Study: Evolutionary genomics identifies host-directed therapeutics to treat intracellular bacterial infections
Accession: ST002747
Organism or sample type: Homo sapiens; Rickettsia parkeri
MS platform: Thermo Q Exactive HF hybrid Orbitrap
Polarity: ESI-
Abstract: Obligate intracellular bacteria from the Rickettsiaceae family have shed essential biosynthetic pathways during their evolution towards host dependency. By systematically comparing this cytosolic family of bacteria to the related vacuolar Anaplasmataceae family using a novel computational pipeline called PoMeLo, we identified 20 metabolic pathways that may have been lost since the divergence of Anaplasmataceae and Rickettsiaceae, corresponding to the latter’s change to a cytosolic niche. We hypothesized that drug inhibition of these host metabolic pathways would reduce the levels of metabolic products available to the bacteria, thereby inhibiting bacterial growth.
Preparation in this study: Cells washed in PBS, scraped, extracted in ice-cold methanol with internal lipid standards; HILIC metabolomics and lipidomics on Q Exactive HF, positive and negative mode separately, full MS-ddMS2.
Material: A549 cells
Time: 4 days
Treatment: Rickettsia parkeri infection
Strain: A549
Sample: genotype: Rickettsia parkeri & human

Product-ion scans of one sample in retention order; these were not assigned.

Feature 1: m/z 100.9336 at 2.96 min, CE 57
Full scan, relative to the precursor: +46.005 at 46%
100.933|100%
67.000|29%
59.987|27%

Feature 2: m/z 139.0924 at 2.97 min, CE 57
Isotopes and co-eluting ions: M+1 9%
139.093|100%
121.161|16%
85.979|14%
60.051|13%

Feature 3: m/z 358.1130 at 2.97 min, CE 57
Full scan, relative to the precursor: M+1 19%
183.082|100%
174.022|31%
170.144|23%
247.009|22%
321.769|22%

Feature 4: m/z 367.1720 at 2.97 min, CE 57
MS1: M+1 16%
183.082|100%
139.092|14%
293.017|4%
140.150|4%
87.032|3%
92.972|3%

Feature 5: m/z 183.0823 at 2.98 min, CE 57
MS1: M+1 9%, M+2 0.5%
183.082|100%
139.092|91%

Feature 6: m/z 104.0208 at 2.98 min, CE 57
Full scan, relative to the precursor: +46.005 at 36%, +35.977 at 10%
74.660|100%
81.341|81%
51.675|74%

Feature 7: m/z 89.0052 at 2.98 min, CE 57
53.000|100%
65.717|96%

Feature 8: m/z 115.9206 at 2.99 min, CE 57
115.921|100%
99.926|80%
78.302|3%
82.130|3%
56.146|2%

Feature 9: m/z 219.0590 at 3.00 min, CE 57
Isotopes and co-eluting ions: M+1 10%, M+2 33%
183.082|100%
139.092|19%
198.981|13%
87.006|10%

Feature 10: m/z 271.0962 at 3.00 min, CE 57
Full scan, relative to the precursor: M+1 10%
209.079|100%
183.082|18%
116.996|8%
99.093|6%
250.992|6%
216.262|5%
133.043|5%
153.867|5%

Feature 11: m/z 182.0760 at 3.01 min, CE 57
139.092|100%
182.076|22%
138.086|21%
136.070|3%

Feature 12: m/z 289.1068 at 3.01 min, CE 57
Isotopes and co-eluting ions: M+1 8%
183.082|100%
246.306|11%
139.093|10%

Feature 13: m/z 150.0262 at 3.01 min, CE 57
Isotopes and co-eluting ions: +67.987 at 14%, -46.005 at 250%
130.017|100%
87.074|33%
131.013|30%

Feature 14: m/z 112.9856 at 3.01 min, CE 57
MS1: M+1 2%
68.996|100%
112.985|4%

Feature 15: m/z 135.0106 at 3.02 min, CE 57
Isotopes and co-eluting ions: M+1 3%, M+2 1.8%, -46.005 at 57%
80.965|100%
115.288|33%
65.125|29%

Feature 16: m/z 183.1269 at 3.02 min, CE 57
139.092|100%

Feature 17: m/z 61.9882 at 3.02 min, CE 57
61.988|100%

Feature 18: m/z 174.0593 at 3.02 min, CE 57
99.926|100%
128.035|67%
84.046|59%
116.929|51%
82.030|36%
174.060|33%
115.920|32%
139.016|25%

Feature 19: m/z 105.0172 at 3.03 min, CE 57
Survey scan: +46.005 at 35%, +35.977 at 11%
76.994|100%
98.008|98%
81.010|97%
75.967|92%
83.996|91%
64.029|89%
51.923|86%
57.997|86%
60.980|86%
73.008|83%

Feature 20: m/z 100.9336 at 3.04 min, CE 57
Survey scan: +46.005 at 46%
100.933|100%
96.874|20%

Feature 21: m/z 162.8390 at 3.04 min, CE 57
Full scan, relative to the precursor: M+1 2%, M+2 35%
162.839|100%
118.992|17%
92.996|10%
142.992|3%
118.927|2%
68.996|2%

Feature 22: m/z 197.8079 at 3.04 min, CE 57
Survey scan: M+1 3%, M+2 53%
162.839|100%
197.808|70%
160.842|40%

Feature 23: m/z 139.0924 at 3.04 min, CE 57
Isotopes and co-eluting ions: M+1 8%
139.092|100%
70.064|28%
56.242|26%
50.762|24%

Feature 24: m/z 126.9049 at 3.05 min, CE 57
126.905|100%
123.104|1%
59.034|1%
80.937|1%

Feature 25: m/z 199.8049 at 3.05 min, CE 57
199.805|100%
164.836|95%
162.839|94%
156.029|56%
58.977|9%
122.042|7%
154.031|6%
96.026|4%
91.911|4%
62.936|4%

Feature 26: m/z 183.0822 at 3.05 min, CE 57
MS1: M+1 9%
183.082|100%
139.092|86%
136.071|2%

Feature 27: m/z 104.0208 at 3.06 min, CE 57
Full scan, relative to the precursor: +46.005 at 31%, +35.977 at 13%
78.199|100%
68.546|92%
62.764|92%

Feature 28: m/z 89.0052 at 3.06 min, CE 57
62.650|100%
78.590|97%

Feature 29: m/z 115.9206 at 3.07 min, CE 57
115.921|100%
99.926|82%
61.039|3%
50.532|3%
57.474|3%
69.821|3%
52.352|3%
53.085|2%

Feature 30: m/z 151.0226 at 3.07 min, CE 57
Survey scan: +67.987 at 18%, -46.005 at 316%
79.957|100%
131.013|74%
105.017|23%
88.040|20%

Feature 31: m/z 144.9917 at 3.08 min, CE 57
115.921|100%
99.926|20%
80.996|20%
87.009|20%
80.904|9%
104.923|9%

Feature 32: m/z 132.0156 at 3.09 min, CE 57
98.496|100%
115.921|94%
62.246|87%
61.196|84%
60.351|82%
61.192|79%
98.027|79%
64.023|78%
51.755|74%
60.333|71%

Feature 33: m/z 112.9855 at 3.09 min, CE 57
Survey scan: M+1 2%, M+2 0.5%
68.996|100%
112.985|3%

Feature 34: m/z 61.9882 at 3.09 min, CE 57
61.988|100%

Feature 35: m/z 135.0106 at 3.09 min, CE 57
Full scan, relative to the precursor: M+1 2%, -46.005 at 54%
80.965|100%
99.926|78%
66.059|66%

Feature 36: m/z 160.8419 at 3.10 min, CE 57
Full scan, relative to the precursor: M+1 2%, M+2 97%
160.842|100%
116.928|64%
99.926|15%
142.924|11%
116.954|2%

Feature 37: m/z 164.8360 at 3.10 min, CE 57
164.836|100%
87.113|6%
70.043|6%
58.071|5%

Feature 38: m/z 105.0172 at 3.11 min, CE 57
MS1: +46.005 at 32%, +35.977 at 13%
84.258|100%
69.648|89%
81.534|86%
70.968|84%
58.526|82%
51.688|80%

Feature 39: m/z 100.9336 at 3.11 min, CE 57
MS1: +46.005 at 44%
100.933|100%
56.588|20%
72.803|19%

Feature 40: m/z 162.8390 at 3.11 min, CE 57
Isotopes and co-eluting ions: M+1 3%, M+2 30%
162.839|100%
118.992|15%
92.996|7%
142.992|4%
118.926|2%
150.071|1%

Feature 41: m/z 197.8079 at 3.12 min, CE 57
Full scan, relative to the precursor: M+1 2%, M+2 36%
162.839|100%
197.808|77%
160.842|36%

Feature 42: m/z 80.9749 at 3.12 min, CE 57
78.025|100%

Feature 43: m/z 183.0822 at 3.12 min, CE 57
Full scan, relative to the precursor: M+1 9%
183.082|100%
139.092|80%
112.986|3%
68.996|2%
140.096|2%
94.918|2%

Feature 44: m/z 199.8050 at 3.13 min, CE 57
199.805|100%
162.839|83%
164.836|70%
156.029|51%
122.042|7%
154.032|7%
96.026|5%
70.035|5%
99.925|4%

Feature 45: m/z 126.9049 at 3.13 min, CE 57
126.905|100%
97.021|1%
90.935|1%

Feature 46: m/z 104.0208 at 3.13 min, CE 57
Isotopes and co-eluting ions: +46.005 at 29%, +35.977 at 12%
101.595|100%
54.625|91%
82.528|82%
54.151|78%
67.768|78%

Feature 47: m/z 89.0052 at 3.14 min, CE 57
71.014|100%
61.842|95%
59.374|94%
78.897|83%

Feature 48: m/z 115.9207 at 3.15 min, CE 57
115.921|100%
99.926|71%
104.926|3%
54.160|2%
96.582|2%
66.216|2%
79.729|2%

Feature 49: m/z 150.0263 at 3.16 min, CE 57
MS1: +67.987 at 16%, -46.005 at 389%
130.017|100%
104.020|27%
128.125|22%

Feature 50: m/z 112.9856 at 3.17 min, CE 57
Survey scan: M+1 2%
68.996|100%
112.986|4%

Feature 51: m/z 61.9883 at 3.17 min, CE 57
61.988|100%

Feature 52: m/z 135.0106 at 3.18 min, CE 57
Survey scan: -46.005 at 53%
80.965|100%
117.940|52%

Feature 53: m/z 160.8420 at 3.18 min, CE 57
160.842|100%
116.928|52%
99.926|11%
142.925|8%
117.839|1%

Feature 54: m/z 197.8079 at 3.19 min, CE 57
162.839|100%
197.808|70%
160.842|34%

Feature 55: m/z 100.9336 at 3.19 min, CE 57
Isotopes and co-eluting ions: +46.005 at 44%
100.934|100%
97.105|26%

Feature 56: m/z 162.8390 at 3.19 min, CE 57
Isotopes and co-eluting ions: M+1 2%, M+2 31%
162.839|100%
118.992|13%
92.996|5%
142.993|3%
85.899|2%

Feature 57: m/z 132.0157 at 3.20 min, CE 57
93.583|100%
78.401|85%
50.392|85%
55.025|83%
84.503|82%

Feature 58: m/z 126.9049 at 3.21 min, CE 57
126.905|100%
83.997|2%
54.365|1%
71.279|1%
98.671|1%
55.791|1%

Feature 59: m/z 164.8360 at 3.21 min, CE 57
164.836|100%
69.919|6%
85.866|6%
89.051|5%

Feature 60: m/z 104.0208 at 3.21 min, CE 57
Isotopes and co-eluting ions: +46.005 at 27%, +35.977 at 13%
82.450|100%
56.975|89%
73.753|88%
76.606|86%
68.803|80%

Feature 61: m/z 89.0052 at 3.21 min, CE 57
89.024|100%

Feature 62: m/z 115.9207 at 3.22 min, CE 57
115.921|100%
99.926|76%
98.024|2%
105.038|2%

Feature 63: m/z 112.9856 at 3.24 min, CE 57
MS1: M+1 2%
68.996|100%
112.985|3%

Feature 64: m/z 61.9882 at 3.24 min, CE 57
61.988|100%

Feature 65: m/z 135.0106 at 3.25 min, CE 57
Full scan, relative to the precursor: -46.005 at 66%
74.123|100%
51.855|87%

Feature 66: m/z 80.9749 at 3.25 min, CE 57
60.104|100%
50.348|99%
70.507|98%
70.053|96%

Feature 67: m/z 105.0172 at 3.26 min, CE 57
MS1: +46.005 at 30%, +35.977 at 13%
100.109|100%
68.138|96%
99.473|94%
66.263|90%
50.562|89%

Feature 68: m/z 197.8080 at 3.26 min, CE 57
162.839|100%
197.808|81%
160.842|38%

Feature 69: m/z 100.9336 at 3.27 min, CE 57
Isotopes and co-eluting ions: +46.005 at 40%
100.934|100%
56.332|23%
50.692|20%
87.365|19%

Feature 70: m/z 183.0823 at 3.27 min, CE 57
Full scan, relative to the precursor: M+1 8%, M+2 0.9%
139.092|100%
183.082|91%
68.996|14%
112.986|9%
94.917|8%
116.996|4%
136.087|3%
83.904|3%
62.982|3%

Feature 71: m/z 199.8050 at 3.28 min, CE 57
199.805|100%
162.839|94%
164.836|86%
156.029|8%

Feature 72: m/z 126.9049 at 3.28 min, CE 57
126.905|100%
104.918|1%
121.123|1%
68.926|1%

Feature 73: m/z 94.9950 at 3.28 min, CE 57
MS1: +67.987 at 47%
94.995|100%
76.970|28%
72.720|17%

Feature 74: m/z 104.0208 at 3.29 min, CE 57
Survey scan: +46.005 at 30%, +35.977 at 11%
69.250|100%
93.074|95%

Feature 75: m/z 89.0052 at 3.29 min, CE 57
79.803|100%
83.727|88%
81.689|87%

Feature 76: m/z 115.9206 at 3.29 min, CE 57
115.921|100%
99.926|83%
71.387|3%
59.147|3%
82.883|3%
76.199|2%
51.135|2%
74.501|2%

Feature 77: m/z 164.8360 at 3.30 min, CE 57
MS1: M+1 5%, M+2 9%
164.836|100%
95.117|5%
50.007|5%

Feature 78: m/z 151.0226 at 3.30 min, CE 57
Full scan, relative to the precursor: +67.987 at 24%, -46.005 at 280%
79.957|100%
131.013|51%
88.040|36%
105.017|28%

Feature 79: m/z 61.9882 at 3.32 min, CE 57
61.988|100%

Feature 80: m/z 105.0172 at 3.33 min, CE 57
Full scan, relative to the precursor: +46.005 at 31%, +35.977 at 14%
60.032|100%
99.909|92%
55.946|86%
100.031|84%
59.955|80%
75.068|76%
89.114|76%
65.969|74%
100.990|72%
64.951|71%

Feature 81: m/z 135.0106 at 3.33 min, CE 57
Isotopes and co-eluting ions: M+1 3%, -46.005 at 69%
95.877|100%
77.911|98%
66.064|90%

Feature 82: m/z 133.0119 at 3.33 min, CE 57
115.921|100%
73.373|16%
102.567|15%
79.308|14%

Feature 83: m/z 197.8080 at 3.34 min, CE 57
162.839|100%
197.808|72%
160.842|39%

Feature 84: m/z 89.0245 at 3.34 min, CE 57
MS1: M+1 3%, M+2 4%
89.024|100%
71.014|4%

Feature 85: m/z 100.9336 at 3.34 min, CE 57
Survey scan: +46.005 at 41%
100.933|100%
56.980|18%

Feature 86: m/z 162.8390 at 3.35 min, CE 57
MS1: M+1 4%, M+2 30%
162.839|100%
118.993|14%
92.996|8%
142.992|3%
118.925|2%
104.923|2%
157.855|1%

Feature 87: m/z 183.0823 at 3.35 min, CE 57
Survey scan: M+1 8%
183.082|100%
139.092|94%
68.996|24%
112.986|23%
94.917|14%
116.996|12%
109.985|7%

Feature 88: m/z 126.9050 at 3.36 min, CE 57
126.905|100%
70.895|1%
81.895|1%

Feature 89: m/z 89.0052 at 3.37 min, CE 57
71.014|100%
87.009|55%

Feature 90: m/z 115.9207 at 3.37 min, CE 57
115.921|100%
99.926|84%
98.025|8%
72.046|6%
104.926|3%

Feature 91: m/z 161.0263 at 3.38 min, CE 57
115.021|100%
116.928|94%
99.926|17%
142.925|15%
83.997|3%
117.929|3%

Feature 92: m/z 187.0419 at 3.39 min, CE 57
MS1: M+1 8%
187.042|100%
115.021|62%
71.014|3%
141.868|2%
116.996|1%
159.879|1%

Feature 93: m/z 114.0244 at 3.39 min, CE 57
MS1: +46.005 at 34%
114.024|100%
97.931|18%
68.996|16%
69.999|10%
84.086|7%
60.943|7%

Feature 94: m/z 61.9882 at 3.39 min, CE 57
61.988|100%

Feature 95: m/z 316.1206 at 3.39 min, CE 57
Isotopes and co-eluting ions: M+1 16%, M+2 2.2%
226.089|100%
89.024|36%
316.121|22%
172.078|6%
226.063|3%

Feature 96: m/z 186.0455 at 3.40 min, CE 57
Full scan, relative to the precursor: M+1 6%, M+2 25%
186.045|100%
114.024|69%
115.021|32%
71.014|4%
99.926|2%

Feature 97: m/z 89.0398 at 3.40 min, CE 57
71.014|100%
87.009|83%
72.993|23%

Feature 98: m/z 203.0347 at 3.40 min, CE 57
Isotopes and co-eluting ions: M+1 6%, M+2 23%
203.035|100%
115.021|9%
87.007|7%
74.025|3%
182.986|3%
100.926|3%
116.996|3%
61.052|2%

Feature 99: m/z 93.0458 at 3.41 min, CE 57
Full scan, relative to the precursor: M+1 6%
93.046|100%
66.035|12%

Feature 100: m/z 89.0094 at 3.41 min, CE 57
71.014|100%
87.009|86%
74.045|24%
58.970|22%
